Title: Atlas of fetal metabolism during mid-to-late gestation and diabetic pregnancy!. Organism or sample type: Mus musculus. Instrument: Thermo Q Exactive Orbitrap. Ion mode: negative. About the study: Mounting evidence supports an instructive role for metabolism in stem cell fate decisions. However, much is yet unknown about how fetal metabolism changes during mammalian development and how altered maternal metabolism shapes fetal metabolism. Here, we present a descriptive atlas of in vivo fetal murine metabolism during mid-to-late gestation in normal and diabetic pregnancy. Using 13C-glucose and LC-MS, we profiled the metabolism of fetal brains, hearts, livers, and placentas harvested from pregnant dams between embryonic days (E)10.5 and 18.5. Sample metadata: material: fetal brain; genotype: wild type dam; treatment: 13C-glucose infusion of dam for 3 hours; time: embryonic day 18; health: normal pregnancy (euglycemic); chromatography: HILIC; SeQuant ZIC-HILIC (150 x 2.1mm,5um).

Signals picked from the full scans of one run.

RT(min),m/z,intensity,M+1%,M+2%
8.34,130.997,3.2e4,-,-
8.34,247.048,2.1e4,-,-
8.39,229.082,1.3e5,-,-
8.39,203.066,8.0e4,-,-
8.39,182.954,7.2e4,-,-
8.39,150.993,6.8e4,-,-
8.39,409.041,5.1e4,-,-
8.39,427.051,4.9e4,-,-
8.39,789.136,2.3e4,-,-
8.39,237.133,1.9e4,-,-
8.39,185.153,1.9e4,-,-
8.39,129.001,1.7e4,-,-
8.44,393.093,1.2e5,-,-
8.44,443.044,1.0e5,-,-
8.44,517.109,9.4e4,-,-
8.44,209.992,5.9e4,-,-
8.44,385.049,5.9e4,-,-
8.44,313.002,3.6e4,-,-
8.44,147.008,3.5e4,-,-
8.44,337.040,3.2e4,-,-
8.44,111.018,3.1e4,-,-
8.44,495.039,3.1e4,-,-
8.44,317.109,3.1e4,-,-
8.44,425.036,2.9e4,-,-
8.44,335.041,2.3e4,-,-
8.44,302.995,2.3e4,-,-
8.44,144.005,2.3e4,-,-
8.44,171.076,2.0e4,-,-
8.50,298.022,2.0e5,11,-
8.50,379.026,2.0e5,-,-
8.50,817.106,2.0e5,25,-
8.50,316.033,1.8e5,-,-
8.50,211.024,1.4e5,-,-
8.50,628.054,6.7e4,-,-
8.50,515.053,4.9e4,-,-
8.50,289.994,3.9e4,-,-
8.50,362.030,3.8e4,-,-
8.50,288.004,3.3e4,-,-
8.50,78.955,3.2e4,-,-
8.50,220.145,2.6e4,-,-
8.50,102.969,2.0e4,-,-
8.55,611.087,1.9e5,-,-
8.55,562.080,1.8e5,-,-
8.55,171.039,1.7e5,-,-
8.55,171.999,8.0e4,-,-
8.55,189.050,7.6e4,-,-
8.55,319.042,7.6e4,-,-
8.55,364.026,7.1e4,-,-
8.55,147.022,5.5e4,-,-
8.55,210.019,5.4e4,-,-
8.55,166.013,5.3e4,-,-
8.55,305.542,5.0e4,-,-
8.55,616.146,4.2e4,-,-
8.55,400.053,3.6e4,-,-
8.55,147.033,3.2e4,-,-
8.55,182.973,2.8e4,-,-
8.55,357.066,2.8e4,-,-
8.55,94.991,2.5e4,-,-
8.60,115.049,1.9e5,-,-
8.60,465.999,1.4e5,28,-
8.60,373.027,7.6e4,-,-
8.60,290.966,6.4e4,-,-
8.60,312.024,5.7e4,-,-
8.60,212.506,5.0e4,-,-
8.60,131.024,4.9e4,-,-
8.60,514.046,4.5e4,-,-
8.60,430.033,4.2e4,-,-
8.60,448.002,3.9e4,-,-
8.60,339.055,3.9e4,-,-
8.60,209.996,3.9e4,-,-
8.60,182.979,3.1e4,-,-
8.60,431.036,3.0e4,-,-
8.60,182.946,3.0e4,-,-
8.60,74.031,2.8e4,-,-
8.60,88.002,2.7e4,-,-
8.60,166.042,2.2e4,-,-
8.60,158.923,2.2e4,-,-
8.60,156.101,1.8e4,-,-
8.65,243.026,1.9e5,-,-
8.65,193.026,1.6e5,-,-
8.65,73.028,1.3e5,-,-
8.65,567.038,1.2e5,-,-
8.65,398.128,1.2e5,-,-
8.65,139.987,1.1e5,-,-
8.65,633.083,1.0e5,-,-
8.65,774.101,1.0e5,-,-
8.65,708.057,8.5e4,-,-
8.65,146.981,3.9e4,-,-
8.65,447.989,3.4e4,-,-
8.65,464.045,3.3e4,-,-
8.65,151.041,3.2e4,-,-
8.65,116.984,2.5e4,-,-
8.65,286.032,1.8e4,-,-
8.65,261.148,1.7e4,-,-
8.65,100.010,1.7e4,-,-
8.65,103.013,1.5e4,-,-
8.70,140.021,1.1e5,-,-
8.70,323.076,8.4e4,-,-
8.70,915.120,7.2e4,-,-
8.70,849.076,6.8e4,-,-
8.70,140.001,6.3e4,-,-
8.70,202.071,4.8e4,-,-
8.70,179.990,4.7e4,-,-
8.70,254.052,3.5e4,-,-
8.70,95.960,3.3e4,-,-
8.70,172.023,3.0e4,-,-
8.70,332.037,2.8e4,-,-
8.70,184.987,2.1e4,-,-
8.70,74.992,2.0e4,-,-
8.70,187.096,1.9e4,-,-
8.70,236.172,1.6e4,-,-
8.76,141.007,1.8e5,-,-
8.76,986.122,1.7e5,-,-
8.76,233.076,1.3e5,-,-
8.76,149.026,8.2e4,-,-
8.76,167.996,7.6e4,-,-
8.76,223.992,6.7e4,-,-
8.76,260.087,5.8e4,-,-
8.76,276.082,4.8e4,-,-
8.76,539.147,3.3e4,-,-
8.76,282.026,3.2e4,-,-
8.76,78.965,3.1e4,-,-
8.76,464.094,3.1e4,-,-
8.76,183.026,2.7e4,-,-
8.76,127.075,2.1e4,-,-
8.81,340.996,9.6e4,-,-
8.81,726.067,8.4e4,-,-
8.81,867.084,7.7e4,-,-
8.81,180.003,6.3e4,-,-
8.81,201.050,5.5e4,-,-
8.81,195.968,3.9e4,-,-
8.81,295.080,3.6e4,-,-
8.81,161.007,3.3e4,-,-
8.81,269.089,3.0e4,-,-
8.81,318.976,2.1e4,-,-
8.86,347.038,1.9e5,15,-
8.86,362.077,1.8e5,-,-
8.86,103.029,1.5e5,-,-
8.86,351.098,1.3e5,-,-
8.86,585.049,1.1e5,-,-
8.86,140.031,8.8e4,-,-
8.86,447.093,7.7e4,-,-
8.86,160.023,4.3e4,-,-
8.86,488.056,2.9e4,-,-
8.86,492.116,2.9e4,-,-
8.86,302.998,2.6e4,-,-
8.86,464.003,2.1e4,-,-
8.91,661.043,1.2e5,-,-
8.91,303.093,1.1e5,-,-
8.91,520.024,1.0e5,-,-
8.91,274.140,6.0e4,-,-
8.91,223.054,4.0e4,-,-
8.91,255.055,2.6e4,-,-
8.91,105.934,1.8e4,-,-
8.97,246.072,1.7e5,-,-
8.97,232.020,1.4e5,-,-
8.97,103.002,1.2e5,-,-
8.97,281.935,1.0e5,-,-
8.97,240.017,8.0e4,-,-
8.97,542.007,7.2e4,-,-
8.97,260.124,6.2e4,-,-
8.97,334.076,5.4e4,-,-
8.97,231.026,5.2e4,-,-
8.97,210.006,4.6e4,-,-
8.97,210.032,4.5e4,-,-
8.97,194.995,3.8e4,-,-
8.97,306.092,3.5e4,-,-
8.97,448.111,3.4e4,-,-
9.02,288.995,2.0e5,-,-
9.02,397.077,1.8e5,-,-
9.02,163.023,1.6e5,-,-
9.02,71.012,1.5e5,-,-
9.02,326.987,1.5e5,-,-
9.02,291.011,1.5e5,-,-
9.02,342.055,1.4e5,-,-
9.02,297.954,1.2e5,-,-
9.02,336.068,1.1e5,-,-
9.02,498.965,1.1e5,-,-
9.02,618.000,1.0e5,-,-
9.02,400.039,9.9e4,-,-
9.02,476.982,9.6e4,-,-
9.02,105.018,9.4e4,-,-
9.02,503.159,9.4e4,-,-
9.02,463.112,9.1e4,-,-
9.02,270.985,7.2e4,-,-
9.02,336.998,6.6e4,-,-
9.02,280.012,5.9e4,-,-
9.02,252.038,5.9e4,-,-
9.02,396.080,5.7e4,-,-
9.02,379.067,5.4e4,-,-
9.02,234.027,5.2e4,-,-
9.02,287.993,4.5e4,-,-
9.02,325.183,4.2e4,-,-
9.06,277.047,1.7e5,-,-
9.06,171.004,1.7e5,-,-
9.06,307.006,1.7e5,-,-
9.06,609.062,1.4e5,-,-
9.06,179.022,1.3e5,-,-
9.06,276.984,1.3e5,-,-
9.06,132.991,1.3e5,-,-
